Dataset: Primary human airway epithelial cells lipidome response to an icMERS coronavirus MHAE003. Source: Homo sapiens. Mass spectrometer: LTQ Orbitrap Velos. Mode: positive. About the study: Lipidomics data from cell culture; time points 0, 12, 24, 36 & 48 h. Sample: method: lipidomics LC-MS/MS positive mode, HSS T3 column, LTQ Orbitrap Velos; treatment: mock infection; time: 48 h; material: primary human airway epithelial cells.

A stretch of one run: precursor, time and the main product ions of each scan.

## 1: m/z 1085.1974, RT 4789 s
577.771:195 657.951:96 689.668:85 723.951:116 765.822:77 832.898:91 833.589:82 849.625:82 945.968:80 972.166:107 1000.647:198 1022.239:77 1026.291:147 1027.278:353 1050.584:216 1051.368:113 1055.510:81 1056.481:207 1067.331:999 1068.359:872 1070.489:114 1083.495:125

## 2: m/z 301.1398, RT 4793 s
83.117:41 114.100:161 123.014:70 149.177:38 153.109:48 170.201:110 171.182:79 182.107:71 204.092:38 217.134:43 218.257:51 223.277:62 226.949:47 241.262:364 244.285:255 245.228:355 257.313:54 265.282:34 267.212:38 273.235:44 283.229:999 284.209:455

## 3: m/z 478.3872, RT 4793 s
95.086:37 102.127:45 109.101:46 123.116:57 263.900:68 281.913:59 304.903:149 322.913:411 360.837:397 418.855:63 419.852:999

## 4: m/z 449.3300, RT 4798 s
95.085:780 109.101:999 111.116:457 112.920:327 123.117:653 167.069:355 188.977:309 192.790:304 216.269:333 266.208:378 303.702:394 327.807:347 337.234:356 392.741:327 423.901:313 438.131:313

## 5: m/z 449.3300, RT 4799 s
287.072:57 291.249:166 295.365:48 308.294:59 309.336:67 332.165:46 346.414:46 350.227:58 364.162:87 365.320:170 372.741:58 375.330:82 377.456:76 387.404:84 389.318:251 391.303:270 403.382:86 405.430:114 413.385:146 431.418:999 432.443:251 433.256:89

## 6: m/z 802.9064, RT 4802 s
802.407:5 802.475:6 802.542:7 802.612:6 802.679:5 802.909:999 803.140:6 803.201:7 803.254:7 803.333:7 803.401:7

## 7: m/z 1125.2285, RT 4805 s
520.635:107 587.286:90 732.040:149 769.465:109 783.338:104 790.826:101 844.415:151 865.964:101 900.729:92 931.596:171 1011.407:110 1027.184:193 1040.048:115 1062.355:92 1067.307:141 1074.446:103 1079.210:290 1080.582:212 1089.114:113 1090.395:212 1107.404:999 1108.393:542

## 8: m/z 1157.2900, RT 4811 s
500.247:26 529.743:12 596.571:11 634.389:13 715.417:21 750.686:14 841.713:10 862.185:21 974.058:17 995.731:32 1024.169:45 1059.208:11 1075.168:12 1083.388:41 1086.368:19 1097.538:68 1098.233:14 1125.157:11 1127.875:18 1139.566:114 1140.302:22 1157.300:999

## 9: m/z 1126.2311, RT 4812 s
594.809:82 638.619:121 779.927:90 815.917:98 828.353:91 912.971:156 955.242:101 1029.412:105 1039.454:155 1040.805:134 1045.404:244 1064.834:130 1067.175:153 1069.801:291 1074.334:89 1082.352:97 1084.411:112 1085.385:145 1092.496:142 1105.426:96 1109.434:999 1110.593:180

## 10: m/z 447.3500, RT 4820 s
109.101:95 135.969:52 141.033:49 149.023:999 167.926:61 174.934:43 194.049:56 195.173:48 331.083:57 336.116:52 361.026:101 391.147:58

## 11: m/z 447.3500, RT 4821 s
141.089:755 149.113:73 235.210:66 289.149:999 307.211:364 387.391:42 389.463:36 429.401:231 430.371:91 431.271:233

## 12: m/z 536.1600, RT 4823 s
149.044:366 167.055:160 221.084:75 223.063:88 239.094:54 281.050:475 299.061:999 302.908:40 320.918:85 322.914:50 341.016:53 344.975:129 358.843:53 359.027:141 415.035:517 417.856:253 433.852:37 434.858:56 451.862:68 476.869:546 503.106:84

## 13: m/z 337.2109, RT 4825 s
179.186:164 181.159:54 183.210:51 207.179:80 237.252:50 238.251:157 239.237:73 249.265:115 251.174:65 252.970:106 265.236:73 273.286:52 274.044:53 277.140:411 279.208:103 291.329:128 293.218:67 295.348:104 301.374:253 309.310:102 319.301:999 320.245:233

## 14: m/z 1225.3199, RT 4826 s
549.815:116 594.870:72 618.580:67 648.764:154 666.777:87 675.014:44 803.039:58 826.127:96 914.217:151 932.622:91 970.009:54 1022.308:76 1067.527:75 1080.257:63 1140.331:65 1165.331:66 1165.979:73 1181.241:59 1182.156:84 1190.260:77 1207.550:673 1208.521:999

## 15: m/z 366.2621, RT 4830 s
95.098:49 123.159:53 154.069:138 262.875:43 264.204:64 267.285:86 268.333:195 270.181:40 281.204:45 282.314:69 292.143:42 294.335:60 306.211:221 308.250:184 309.349:54 320.390:55 324.287:131 336.322:99 337.217:44 338.285:55 348.329:999 349.228:541

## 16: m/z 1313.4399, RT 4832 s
509.741:116 738.837:149 752.945:121 1047.964:281 1064.494:124 1101.441:195 1139.785:122 1151.899:248 1184.197:184 1202.850:140 1238.174:126 1239.453:145 1254.081:142 1255.557:259 1256.589:123 1257.336:123 1258.477:181 1273.541:124 1283.168:187 1294.958:271 1295.726:999 1296.708:378

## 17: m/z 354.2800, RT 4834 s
103.057:999 118.106:244 175.089:601 336.299:72 337.253:322

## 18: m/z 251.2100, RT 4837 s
124.138:133 133.098:42 134.073:37 138.180:48 139.135:117 154.142:999 179.154:171 180.107:97 191.176:133 193.216:106 194.168:261 195.091:43 209.211:34 233.228:270 234.210:201

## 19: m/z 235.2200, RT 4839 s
118.099:999 132.137:68 136.164:64 138.101:244 153.202:43 175.101:48 178.124:256 193.030:139 217.147:115 218.243:54

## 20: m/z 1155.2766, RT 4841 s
449.548:74 623.695:64 784.957:100 813.141:92 968.066:160 1015.784:80 1067.187:103 1070.369:79 1082.813:73 1092.495:67 1093.312:128 1095.700:304 1097.101:82 1099.264:65 1101.346:75 1110.355:99 1113.532:189 1133.773:70 1137.443:999 1138.332:192 1139.116:127 1146.024:110

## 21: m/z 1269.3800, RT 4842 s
439.426:60 601.795:52 669.993:84 680.685:72 708.776:248 915.958:54 920.895:75 1108.049:62 1122.735:96 1126.409:58 1127.888:52 1139.299:126 1198.534:68 1209.534:70 1210.399:58 1214.500:93 1219.499:118 1233.055:56 1234.627:68 1236.518:52 1251.510:421 1252.604:999

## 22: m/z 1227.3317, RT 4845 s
434.405:226 665.527:281 666.685:394 718.851:179 724.817:201 733.520:445 852.036:160 873.073:184 915.179:243 985.339:173 1053.265:194 1126.300:343 1130.705:311 1140.298:474 1162.178:274 1167.390:367 1169.837:191 1184.084:297 1195.644:261 1197.453:573 1209.491:999 1210.694:896

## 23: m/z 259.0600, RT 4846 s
90.102:32 139.068:65 144.148:60 157.165:44 162.115:999 167.192:36 174.183:48 185.099:371 187.214:85 188.220:43 189.138:41 197.093:55 198.138:273 199.118:482 200.152:132 202.169:340 203.210:135 229.170:302 230.257:46 240.260:80 241.205:616 242.237:180

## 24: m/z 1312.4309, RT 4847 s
593.656:134 709.733:187 750.910:142 751.910:999 817.797:135 871.094:145 1003.451:146 1059.791:152 1189.544:142 1208.648:140 1224.640:171 1226.721:173 1234.957:141 1239.786:163 1252.559:462 1254.128:322 1254.970:523 1264.910:155 1270.589:175 1294.222:443 1295.417:375 1310.536:224

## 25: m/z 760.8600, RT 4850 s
184.073:698 760.861:999

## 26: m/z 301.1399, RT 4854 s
111.150:91 140.158:293 160.107:54 169.179:81 175.077:57 179.208:68 186.126:120 198.182:155 227.195:314 229.253:84 243.230:112 244.295:383 245.194:356 257.236:100 258.264:162 259.167:174 260.009:41 265.312:74 266.233:72 267.320:114 283.295:999 284.218:833

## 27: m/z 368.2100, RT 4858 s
132.138:999 308.381:84 310.260:35 350.288:168 351.295:86

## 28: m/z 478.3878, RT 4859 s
337.389:127 357.161:53 361.130:49 393.211:137 394.346:46 397.250:75 403.751:48 407.315:53 415.250:52 418.372:179 419.308:185 420.248:95 421.374:61 434.383:78 435.307:80 436.325:83 442.863:59 459.539:218 460.501:999 461.431:370 462.422:61 469.703:87

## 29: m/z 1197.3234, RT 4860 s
636.665:338 669.781:194 674.948:174 800.803:159 837.509:229 1014.652:123 1035.788:120 1087.339:236 1095.246:161 1097.933:174 1099.446:198 1112.807:381 1117.734:139 1137.418:357 1140.234:180 1150.904:152 1153.447:360 1165.474:131 1168.591:150 1179.554:999 1180.373:679 1181.210:366

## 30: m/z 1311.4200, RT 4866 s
600.853:257 603.801:190 623.781:241 708.916:687 709.993:296 750.867:949 942.308:230 973.692:251 980.171:250 1130.094:200 1142.263:202 1201.822:189 1226.630:310 1227.361:415 1248.675:263 1251.560:314 1268.527:379 1270.294:429 1274.481:659 1276.708:574 1293.918:999 1294.809:592

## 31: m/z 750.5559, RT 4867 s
387.157:66 390.413:94 412.407:130 468.388:37 522.495:69 526.441:47 576.594:35 587.886:58 604.513:41 609.748:201 626.740:238 665.228:95 690.579:73 691.510:58 692.686:128 700.059:41 704.596:39 707.617:999 714.880:87 732.084:91 732.800:400 733.588:73

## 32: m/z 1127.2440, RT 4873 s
502.217:260 566.889:176 609.802:307 663.903:203 827.576:219 844.065:256 871.885:282 899.822:180 935.950:399 955.421:181 987.998:174 993.656:399 1024.734:247 1053.245:308 1067.236:220 1068.028:395 1084.084:248 1084.729:587 1091.285:282 1104.043:448 1109.400:999 1110.318:721

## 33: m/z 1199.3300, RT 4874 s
298.343:126 309.352:102 611.564:107 612.598:127 638.700:282 860.954:177 918.945:146 953.355:132 1027.105:103 1081.509:189 1085.490:129 1111.412:199 1114.312:122 1126.142:104 1127.920:106 1137.344:131 1139.611:205 1141.364:233 1143.259:209 1152.171:121 1181.736:999 1182.666:171

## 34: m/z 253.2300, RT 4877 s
113.133:32 138.094:274 139.113:135 140.157:109 141.165:112 153.118:223 154.120:198 155.171:47 156.166:45 178.163:127 180.195:435 181.211:999 193.200:61 195.066:84 196.222:598 197.082:49 211.083:139 235.264:795

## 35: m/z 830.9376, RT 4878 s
829.939:13 830.466:6 830.533:5 830.609:7 830.677:5 830.939:999 831.188:9 831.259:9 831.332:10 831.403:8

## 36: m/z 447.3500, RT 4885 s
99.093:159 141.097:736 149.044:75 235.171:56 289.194:999 307.198:252 363.270:32 387.213:73 389.230:82 411.426:48 429.402:203 430.255:97 431.242:226

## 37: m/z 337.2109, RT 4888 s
109.111:66 123.121:41 124.102:37 137.143:41 178.997:127 199.154:45 217.276:40 225.221:67 235.287:54 237.222:45 238.261:74 249.202:77 252.074:65 254.903:37 263.193:37 277.242:214 279.237:83 291.350:80 293.185:46 295.187:110 301.372:133 319.291:999

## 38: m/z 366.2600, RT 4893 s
102.104:220 106.908:295 116.885:225 154.120:999 163.182:226 178.227:253 214.756:223 225.795:197 245.934:233 251.236:222 268.298:827 281.115:242 284.293:538 338.376:206 348.279:235

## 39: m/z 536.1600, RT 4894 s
149.044:367 167.055:167 221.084:87 223.063:100 239.094:56 281.050:488 299.061:999 302.908:45 320.918:92 322.914:40 341.017:49 344.976:128 358.844:47 359.028:164 415.035:523 417.856:242 434.858:43 451.862:70 476.869:526 503.107:93

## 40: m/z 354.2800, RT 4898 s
103.068:999 118.088:286 175.083:630 336.411:111 337.261:364

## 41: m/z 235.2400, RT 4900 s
118.109:999 132.114:56 136.144:40 138.118:204 175.124:71 178.133:210 193.067:114 217.126:94 218.177:44

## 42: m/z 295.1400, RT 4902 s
139.107:48 140.169:288 168.192:43 169.190:40 179.122:54 180.127:464 181.193:413 183.231:104 195.213:290 198.245:67 220.281:122 221.151:33 222.227:51 234.231:33 235.211:175 237.219:140 249.262:47 253.210:122 259.255:58 263.165:41 277.307:999 278.248:602

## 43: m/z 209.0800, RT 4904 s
113.148:30 139.011:34 149.051:728 151.089:56 152.113:256 166.983:421 191.077:999 192.189:78

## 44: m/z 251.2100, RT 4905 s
124.144:210 138.116:52 139.112:149 140.179:32 152.131:40 153.141:106 154.104:999 179.198:172 180.179:136 191.135:133 194.206:252 209.221:72 223.070:33 233.230:449

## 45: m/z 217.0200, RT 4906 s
85.111:36 100.127:31 112.085:43 113.143:35 115.156:71 130.032:73 143.104:60 155.098:363 157.140:999 158.069:199 159.912:38 171.111:60 175.159:227 176.136:304 182.222:80 198.245:201 199.168:638 200.129:158

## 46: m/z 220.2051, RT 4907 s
95.023:83 110.090:65 111.087:56 116.153:40 118.947:39 121.038:37 122.085:41 124.161:153 146.101:47 157.149:48 160.042:999 161.009:109 162.201:230 163.171:350 164.106:412 178.225:114 179.001:64 192.169:112 192.810:128 202.085:349 203.225:256 205.214:42

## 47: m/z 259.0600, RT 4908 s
129.137:55 162.174:999 163.111:67 181.164:32 182.195:34 185.226:524 198.243:204 199.186:442 200.158:113 202.139:158 203.212:73 213.179:64 215.211:59 216.262:229 217.242:257 223.266:142 227.207:32 229.151:129 231.246:195 240.298:159 241.246:487

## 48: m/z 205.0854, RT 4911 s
99.054:51 111.116:50 120.949:35 133.100:36 134.089:42 145.125:72 149.070:999 163.124:829 164.059:212 176.965:149 187.199:489 188.130:247

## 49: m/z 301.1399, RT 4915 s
140.086:154 149.161:105 173.116:108 184.966:44 186.907:79 197.129:77 204.209:49 216.277:90 225.174:156 226.133:62 227.009:46 241.217:124 243.143:201 244.274:423 245.216:78 255.163:94 257.175:77 259.293:99 271.059:134 282.332:550 283.327:999 292.325:182

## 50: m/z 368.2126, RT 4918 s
132.146:999 308.250:32 310.061:33 350.348:132 351.372:52

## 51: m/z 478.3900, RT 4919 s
102.127:36 167.994:62 263.900:40 304.903:121 322.914:326 360.838:252 418.855:119 419.852:999 437.863:34 478.385:42

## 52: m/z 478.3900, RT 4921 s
309.209:59 360.666:76 389.423:69 393.194:155 394.084:79 402.307:109 416.385:67 418.354:166 419.211:299 420.219:266 421.376:153 432.189:58 434.230:76 435.239:61 436.504:95 442.489:70 443.328:150 459.514:185 460.439:999 461.422:485 462.460:60 469.363:58

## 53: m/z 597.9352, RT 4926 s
430.526:73 453.241:113 467.457:93 469.574:80 471.730:127 495.501:126 513.497:254 522.516:106 537.478:458 538.416:303 539.430:225 540.470:242 553.491:127 554.538:151 556.320:119 561.665:135 562.702:126 569.734:77 579.641:865 580.608:852 581.537:999 589.111:162

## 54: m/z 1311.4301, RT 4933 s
588.753:93 683.306:48 694.825:44 741.028:77 750.908:145 778.820:121 817.600:71 860.678:58 1008.638:60 1103.511:43 1107.890:43 1150.018:62 1187.475:88 1195.521:43 1236.015:54 1247.474:71 1252.295:57 1263.659:121 1276.547:65 1293.139:157 1293.868:352 1294.645:999

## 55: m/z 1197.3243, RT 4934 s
249.252:214 310.380:169 638.966:502 720.791:311 787.390:282 811.792:430 843.174:145 857.964:345 875.426:241 906.918:267 1038.572:479 1062.830:204 1082.088:158 1113.415:388 1138.179:817 1138.899:406 1152.591:311 1155.176:179 1162.410:208 1163.044:155 1180.380:999 1181.034:259

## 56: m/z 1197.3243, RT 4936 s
636.112:267 701.578:349 778.297:455 783.625:282 861.283:296 867.291:328 877.065:419 886.167:367 896.882:365 922.072:257 929.537:358 969.049:284 1109.998:332 1111.407:259 1112.694:595 1113.328:307 1137.603:408 1141.243:288 1168.154:482 1176.742:301 1179.611:999 1180.598:313

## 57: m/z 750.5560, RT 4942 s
387.268:116 390.315:185 412.421:61 451.022:95 517.760:93 626.594:470 627.724:99 633.003:64 652.893:79 665.354:121 687.163:56 689.999:84 690.824:170 692.663:152 693.448:105 705.748:56 707.647:999 715.743:104 732.126:146 732.802:415 733.794:158 734.777:58

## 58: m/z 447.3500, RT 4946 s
85.085:289 99.083:180 141.118:790 149.058:67 235.159:60 289.116:999 307.250:396 387.369:63 389.220:56 401.296:32 429.320:216 430.390:124 431.173:201 438.450:36

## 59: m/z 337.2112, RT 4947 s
123.135:78 178.927:164 223.115:100 225.259:50 237.088:116 238.190:154 239.150:59 249.248:96 253.155:70 263.229:75 265.306:52 275.164:62 277.164:335 278.162:93 279.240:342 280.307:115 281.338:82 295.081:135 301.371:83 309.240:71 319.236:999 320.263:188

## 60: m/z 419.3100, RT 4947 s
117.069:66 149.023:396 360.838:999 377.843:31 378.851:36
